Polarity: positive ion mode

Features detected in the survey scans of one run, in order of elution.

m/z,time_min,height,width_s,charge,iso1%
686.433,17.01,2.4e1,6,-,-
720.415,17.02,1.0e2,4,1,43
743.429,17.02,8.5e1,6,1,37
760.429,17.02,6.7e1,5,-,-
703.408,17.02,6.5e1,4,-,-
759.407,17.02,5.2e1,6,-,-
800.484,17.02,5.1e1,3,-,-
645.406,17.02,4.6e1,5,-,-
732.459,17.02,4.5e1,5,-,-
740.481,17.02,3.8e1,5,-,-
761.443,17.02,3.6e1,5,-,-
801.474,17.02,2.7e1,6,-,-
146.981,17.02,2.6e1,5,-,-
952.597,17.03,1.0e2,7,1,50
502.359,17.03,5.6e1,7,-,-
692.411,17.03,5.0e1,4,-,-
732.447,17.03,4.8e1,3,1,51
719.376,17.03,3.9e1,5,-,-
679.345,17.03,3.4e1,7,-,-
674.414,17.03,3.3e1,4,-,-
754.460,17.03,2.4e1,3,-,-
608.293,17.04,5.3e1,4,-,-
611.174,17.04,4.9e1,5,-,-
612.179,17.04,4.7e1,5,-,-
537.159,17.04,4.0e1,4,-,-
610.182,17.05,9.8e1,8,-,-
536.165,17.05,6.9e1,4,-,-
538.163,17.05,2.4e1,4,-,-
702.206,17.05,2.4e1,5,-,-
606.277,17.06,6.7e1,13,-,-
454.416,17.06,3.8e1,5,-,-
182.187,17.06,2.7e1,3,-,-
568.432,17.06,2.7e1,4,-,-
345.241,17.07,2.5e1,14,-,-
608.284,17.09,4.6e1,6,-,-
188.956,17.11,5.1e1,14,-,-
530.390,17.11,2.4e1,8,-,-
491.241,17.12,4.2e1,2,-,-
493.244,17.12,3.4e1,6,-,-
785.453,17.13,3.0e1,7,-,-
102.073,17.14,6.4e1,10,-,-
889.528,17.14,4.3e1,13,-,-
392.283,17.15,3.0e1,6,-,-
854.430,17.15,2.3e1,5,-,-
419.313,17.16,7.3e1,14,-,-
529.382,17.16,5.7e1,5,1,39
142.096,17.16,5.4e1,55,-,-
371.313,17.16,5.3e1,8,1,27
595.470,17.16,5.0e1,13,1,47
489.357,17.16,4.7e1,15,-,-
445.359,17.16,4.7e1,3,-,-
554.511,17.16,4.1e1,6,-,-
236.962,17.16,3.7e1,10,-,-
557.599,17.16,3.5e1,2,-,-
1045.495,17.16,3.4e1,9,-,-
869.441,17.16,2.3e1,3,-,-
267.266,17.17,6.2e1,5,-,-
182.190,17.17,4.2e1,10,-,-
849.503,17.17,3.4e1,5,-,-
570.426,17.17,3.2e1,6,-,-
177.052,17.17,2.9e1,14,-,-
489.351,17.17,5.5e1,7,-,-
910.481,17.17,3.7e1,5,-,-
146.979,17.17,2.9e1,9,-,-
484.377,17.17,2.6e1,9,-,-
929.568,17.18,6.5e1,10,-,-
190.958,17.18,5.0e1,24,-,-
182.187,17.18,3.7e1,15,-,-
336.260,17.18,3.5e1,8,-,-
440.354,17.18,2.5e1,4,-,-
569.415,17.19,6.5e1,10,-,-
980.623,17.19,3.7e1,5,-,-
1043.482,17.19,3.4e1,9,-,-
961.572,17.19,3.4e1,12,-,-
949.495,17.19,3.2e1,3,1,92
484.385,17.19,2.9e1,7,-,-
420.316,17.19,2.4e1,10,-,-
933.523,17.20,3.8e1,9,-,-
893.492,17.21,3.6e1,18,-,-
888.529,17.22,7.8e1,20,-,-
615.493,17.22,5.1e1,6,-,-
770.580,17.23,4.2e1,7,-,-
108.906,17.25,1.0e2,39,-,-
102.091,17.25,3.9e1,9,-,-
910.490,17.25,3.0e1,5,-,-
771.568,17.25,2.9e1,6,-,-
775.545,17.25,2.3e1,3,-,-
929.558,17.26,5.3e1,6,-,-
617.502,17.26,3.3e1,4,1,46
771.585,17.26,2.3e1,4,-,-
796.583,17.27,5.4e1,5,1,45
229.140,17.28,2.8e1,7,-,-
928.560,17.28,9.7e1,12,-,-
848.500,17.29,7.3e1,19,-,-
327.248,17.29,6.2e1,4,-,-
585.441,17.29,3.1e1,6,-,-
975.546,17.30,5.3e1,4,-,-
869.437,17.30,2.3e1,16,-,-
170.093,17.31,2.5e1,10,-,-
236.960,17.32,5.0e1,4,-,-
862.477,17.33,2.6e1,11,-,-
929.573,17.34,4.2e1,5,-,-
960.574,17.34,3.0e1,3,-,-
440.357,17.34,2.4e1,5,-,-
822.444,17.37,2.9e1,5,-,-
763.512,17.38,5.7e1,6,-,-
188.958,17.38,5.0e1,29,-,-
606.284,17.38,2.9e1,7,-,-
975.534,17.39,3.9e1,5,1,41
102.091,17.39,3.9e1,7,-,-
171.148,17.39,2.3e1,19,-,-
663.450,17.39,6.8e1,5,1,62
816.637,17.40,3.0e1,5,-,-
860.676,17.40,2.5e1,5,-,-
124.086,17.41,2.7e1,36,-,-
236.959,17.42,4.1e1,7,-,-
309.236,17.43,9.9e1,3,1,26
770.570,17.43,4.5e1,4,-,-
855.417,17.44,9.5e1,4,1,41
722.429,17.44,5.0e1,4,1,67
658.414,17.44,4.4e1,3,-,-
543.405,17.44,4.3e1,4,-,-
463.327,17.44,3.6e1,5,-,-
749.501,17.44,3.5e1,3,-,-
772.627,17.44,3.4e1,4,-,-
591.492,17.44,3.4e1,5,-,-
440.350,17.44,2.3e1,5,-,-
740.491,17.45,1.0e2,3,1,48
569.445,17.45,1.0e2,3,-,-
698.444,17.45,9.3e1,4,1,47
700.458,17.45,8.5e1,4,-,-
503.363,17.45,5.6e1,5,-,-
391.277,17.45,3.3e1,4,-,-
484.381,17.45,2.5e1,10,-,-
728.582,17.45,3.8e1,3,1,61
705.437,17.45,3.7e1,3,-,-
585.430,17.46,2.3e1,5,-,-
170.098,17.46,2.3e1,5,-,-
788.475,17.47,1.0e2,8,1,57
707.388,17.47,3.4e1,3,-,-
440.357,17.47,2.6e1,6,-,-
102.072,17.48,6.0e1,15,-,-
673.427,17.48,4.9e1,3,1,61
757.521,17.48,4.8e1,3,1,49
796.544,17.48,3.1e1,3,-,-
859.605,17.49,4.6e1,4,-,-
769.492,17.49,4.3e1,3,-,-
789.462,17.49,3.9e1,6,-,-
571.432,17.49,3.2e1,4,-,-
860.626,17.49,2.8e1,2,-,-
692.445,17.49,2.5e1,6,-,-
828.517,17.50,6.1e1,7,-,-
687.443,17.50,5.9e1,3,1,43
775.530,17.50,5.0e1,4,-,-
337.268,17.50,4.7e1,5,-,-
490.350,17.50,3.8e1,4,-,-
229.138,17.50,3.8e1,7,-,-
651.405,17.50,3.6e1,5,-,-
727.485,17.50,7.5e1,5,-,-
731.458,17.50,5.9e1,5,1,48
747.402,17.50,4.3e1,4,-,-
505.349,17.50,3.5e1,4,-,-
640.536,17.50,3.3e1,4,-,-
714.470,17.50,3.3e1,4,-,-
720.443,17.51,3.1e1,4,-,-
484.387,17.51,2.7e1,5,-,-
787.443,17.52,5.2e1,4,-,-
608.305,17.52,2.5e1,4,-,-
849.498,17.54,3.3e1,6,-,-
391.278,17.54,3.2e1,18,-,-
959.570,17.54,2.7e1,3,-,-
234.962,17.55,4.1e1,45,-,-
928.567,17.56,4.5e1,17,-,-
822.448,17.56,2.3e1,4,-,-
888.535,17.56,3.2e1,4,-,-
482.830,17.57,2.9e1,4,-,-
190.957,17.58,5.7e1,16,-,-
489.346,17.58,3.0e1,2,-,-
149.022,17.58,2.8e1,7,-,-
975.550,17.58,2.7e1,6,-,-
182.188,17.59,9.1e1,4,-,-
342.261,17.59,8.4e1,8,-,-
955.619,17.59,5.4e1,7,-,-
848.492,17.59,4.2e1,3,-,-
484.393,17.59,2.8e1,4,-,-
103.956,17.60,9.3e1,10,-,-
105.955,17.60,4.8e1,10,-,-
112.087,17.60,3.2e1,4,-,-
975.531,17.61,2.9e1,5,-,-
111.092,17.61,2.3e1,5,-,-
606.286,17.63,3.1e1,2,-,-
569.417,17.64,2.5e1,7,-,-
440.361,17.65,3.3e1,3,-,-
848.483,17.66,3.4e1,5,-,-
484.383,17.67,2.6e1,8,-,-
822.447,17.67,2.5e1,9,-,-
102.089,17.67,9.6e1,10,-,-
102.091,17.70,5.8e1,4,-,-
445.361,17.70,2.3e1,5,-,-
440.354,17.72,2.4e1,10,-,-
236.959,17.74,2.5e1,3,-,-
190.957,17.77,3.6e1,5,-,-
124.088,17.77,2.8e1,13,-,-
236.962,17.78,2.8e1,4,-,-
685.205,17.78,3.9e1,2,-,-
482.827,17.80,8.3e1,4,-,-
898.429,17.81,1.0e2,3,-,-
740.560,17.81,1.0e2,2,-,-
1043.506,17.81,8.6e1,3,-,-
161.972,17.81,6.0e1,4,-,-
102.508,17.82,9.2e1,4,-,-
525.703,17.82,9.1e1,2,-,-
135.971,17.82,7.8e1,5,-,-
112.517,17.82,7.6e1,5,-,-
113.017,17.82,6.8e1,4,-,-
367.790,17.82,5.9e1,3,-,-
488.255,17.82,5.6e1,2,-,-
100.755,17.82,5.5e1,3,-,-
156.990,17.83,9.9e1,3,-,-
276.897,17.83,9.8e1,4,-,-
112.520,17.83,7.7e1,4,-,-
105.959,17.83,7.4e1,7,-,-
314.901,17.83,5.3e1,3,-,-
195.993,17.84,9.7e1,7,-,-
496.244,17.84,7.5e1,5,-,-
239.899,17.84,5.3e1,3,-,-
113.524,17.84,3.2e1,5,-,-
110.978,17.85,1.0e2,5,-,-
124.960,17.85,9.2e1,4,-,-
112.968,17.85,7.4e1,3,-,-
108.516,17.85,4.5e1,4,-,-
109.968,17.86,8.0e1,8,-,-
151.980,17.86,3.1e1,6,-,-
101.072,17.87,3.3e1,5,-,-
158.004,17.88,6.2e1,6,-,-
110.954,17.88,5.4e1,10,-,-
137.924,17.88,4.4e1,2,-,-
177.052,17.89,3.6e1,6,-,-
188.429,17.89,2.5e1,8,-,-
201.976,17.89,7.5e1,2,-,-
281.854,17.89,4.8e1,11,-,-
425.776,17.89,2.9e1,3,-,-
265.869,17.90,4.2e1,4,-,-
475.716,17.90,2.3e1,5,-,-
225.888,17.91,4.5e1,10,-,-
230.876,17.91,4.3e1,6,-,-
119.958,17.92,3.7e1,7,-,-
243.889,17.92,3.0e1,5,-,-
254.887,17.93,4.9e1,3,-,-
213.888,17.93,3.6e1,7,-,-
514.672,17.94,2.8e1,3,-,-
464.717,17.94,2.7e1,3,-,-
147.937,17.94,9.8e1,27,-,-
149.934,17.94,9.0e1,24,-,-
122.967,17.94,5.1e1,10,-,-
256.894,17.94,2.4e1,5,-,-
271.888,17.95,6.5e1,5,-,-
183.973,17.95,5.8e1,6,-,-
112.524,17.95,4.2e1,9,-,-
368.791,17.95,3.1e1,6,-,-
470.713,17.95,2.8e1,4,-,-
277.858,17.96,6.4e1,11,-,-
366.798,17.96,3.5e1,4,-,-
226.896,17.96,3.2e1,5,-,-
217.861,17.96,2.9e1,8,-,-
242.884,17.96,2.7e1,8,-,-
300.880,17.97,1.0e2,3,-,-
110.018,17.97,9.9e1,12,-,-
260.880,17.97,5.6e1,4,-,-
158.000,17.97,5.3e1,5,-,-
367.784,17.97,2.9e1,3,-,-
511.708,17.97,2.6e1,5,-,-
489.714,17.97,2.4e1,3,-,-
363.787,17.98,1.0e2,13,-,-
365.783,17.98,4.9e1,12,-,-
361.790,17.98,3.8e1,4,-,-
244.867,17.99,7.8e1,7,-,-
114.223,17.99,6.5e1,9,-,-
114.278,17.99,5.4e1,7,-,-
318.790,17.99,5.4e1,12,-,-
131.975,17.99,5.3e1,21,-,-
153.956,17.99,2.7e1,6,-,-
298.868,18.00,7.7e1,3,-,-
483.705,18.00,5.0e1,5,-,-
478.695,18.00,4.6e1,3,-,-
136.461,18.00,3.5e1,9,-,-
364.764,18.00,3.5e1,6,-,-
517.709,18.00,3.4e1,5,-,-
149.026,18.00,3.3e1,11,-,-
264.875,18.00,3.3e1,8,-,-
343.799,18.00,2.4e1,5,-,-
108.905,18.00,2.3e1,10,-,-
408.780,18.00,8.7e1,13,-,-
177.058,18.00,3.5e1,5,-,-
295.884,18.00,3.0e1,7,-,-
504.679,18.00,2.7e1,3,-,-
263.866,18.01,8.7e1,18,-,-
303.872,18.01,6.8e1,10,-,-
100.962,18.01,4.2e1,7,-,-
276.889,18.01,4.1e1,5,-,-
306.871,18.02,6.3e1,4,-,-
154.999,18.02,4.5e1,5,-,-
453.773,18.02,3.5e1,5,-,-
513.679,18.02,3.0e1,12,-,-
218.868,18.03,3.1e1,9,-,-
711.533,18.03,2.8e1,5,-,-
172.955,18.04,4.3e1,10,-,-
489.721,18.04,4.1e1,3,-,-
339.811,18.04,3.8e1,7,-,-
499.670,18.04,3.5e1,4,-,-
621.589,18.04,3.0e1,8,-,-
618.603,18.04,2.9e1,5,-,-
601.626,18.04,2.7e1,3,-,-
834.447,18.04,2.5e1,7,-,-
478.684,18.05,5.5e1,5,-,-
503.675,18.05,3.6e1,8,-,-
595.622,18.05,3.5e1,4,-,-
518.676,18.05,3.2e1,4,-,-
831.450,18.05,2.9e1,4,-,-
562.643,18.05,2.9e1,5,-,-
522.684,18.05,2.8e1,6,-,-
573.628,18.05,2.6e1,5,-,-
653.590,18.05,2.4e1,4,-,-
644.571,18.05,2.3e1,2,-,-
255.851,18.05,8.0e1,12,-,-
248.860,18.05,7.3e1,12,-,-
297.876,18.05,5.5e1,7,-,-
663.567,18.05,3.6e1,5,-,-
662.570,18.05,3.3e1,14,-,-
669.568,18.05,3.2e1,7,-,-
660.573,18.05,3.0e1,5,-,-
651.567,18.05,3.0e1,5,-,-
692.532,18.05,2.9e1,9,-,-
637.616,18.05,2.5e1,5,-,-
721.515,18.05,2.4e1,3,-,-
598.610,18.06,3.8e1,4,-,-
515.673,18.06,3.4e1,6,-,-
447.775,18.06,2.9e1,3,-,-
568.633,18.06,2.8e1,7,-,-
743.503,18.06,2.7e1,4,-,-
673.579,18.06,2.5e1,4,-,-
299.871,18.07,6.0e1,5,-,-
479.686,18.07,4.0e1,12,-,-
270.865,18.07,3.9e1,10,-,-
521.671,18.07,3.5e1,5,-,-
709.521,18.07,3.1e1,4,-,-
185.983,18.07,3.0e1,10,-,-
608.609,18.07,2.7e1,5,-,-
717.516,18.07,2.5e1,6,-,-
261.858,18.08,9.4e1,6,-,-
156.971,18.08,6.5e1,13,-,-
547.641,18.08,4.5e1,3,-,-
397.749,18.08,4.0e1,4,-,-
571.626,18.08,3.4e1,10,-,-
262.864,18.08,3.0e1,4,-,-
815.457,18.08,2.8e1,6,-,-
783.494,18.08,2.8e1,3,-,-
284.844,18.08,2.7e1,3,-,-
693.538,18.08,2.7e1,10,-,-
294.873,18.09,6.0e1,5,-,-
400.743,18.09,4.9e1,6,-,-
477.682,18.09,4.2e1,8,-,-
578.644,18.09,3.3e1,8,-,-
710.525,18.09,3.2e1,8,-,-
696.537,18.09,3.2e1,5,-,-
685.549,18.09,3.2e1,4,-,-
476.688,18.09,3.2e1,2,-,-
301.852,18.10,6.0e1,9,-,-
544.649,18.10,4.7e1,7,-,-
339.817,18.10,4.1e1,4,-,-
438.751,18.10,3.6e1,7,-,-
550.644,18.10,3.4e1,10,-,-
668.554,18.10,2.8e1,5,-,-
110.976,18.10,2.5e1,6,-,-
723.516,18.10,2.4e1,8,-,-
873.415,18.10,2.3e1,4,-,-
401.748,18.11,7.3e1,8,-,-
474.687,18.11,3.7e1,5,-,-
185.988,18.11,2.6e1,5,-,-
155.973,18.11,2.5e1,4,-,-
822.445,18.11,2.4e1,6,-,-
404.755,18.11,7.5e1,8,-,-
546.652,18.11,4.9e1,6,-,-
440.760,18.11,4.7e1,7,-,-
490.734,18.11,4.4e1,4,-,-
664.564,18.11,4.4e1,3,-,-
439.753,18.11,4.4e1,11,-,-
666.563,18.11,3.3e1,10,-,-
592.620,18.11,2.8e1,7,-,-
380.837,18.12,8.7e1,7,-,-
405.754,18.12,8.4e1,11,-,-
277.862,18.12,5.2e1,7,-,-
409.757,18.12,4.6e1,11,-,-
509.707,18.12,4.1e1,3,-,-
264.874,18.12,2.8e1,7,-,-
403.752,18.13,7.7e1,2,-,-
405.747,18.13,5.8e1,5,-,-
379.838,18.13,5.8e1,7,-,-
436.761,18.13,3.7e1,6,-,-
448.775,18.13,2.9e1,4,-,-
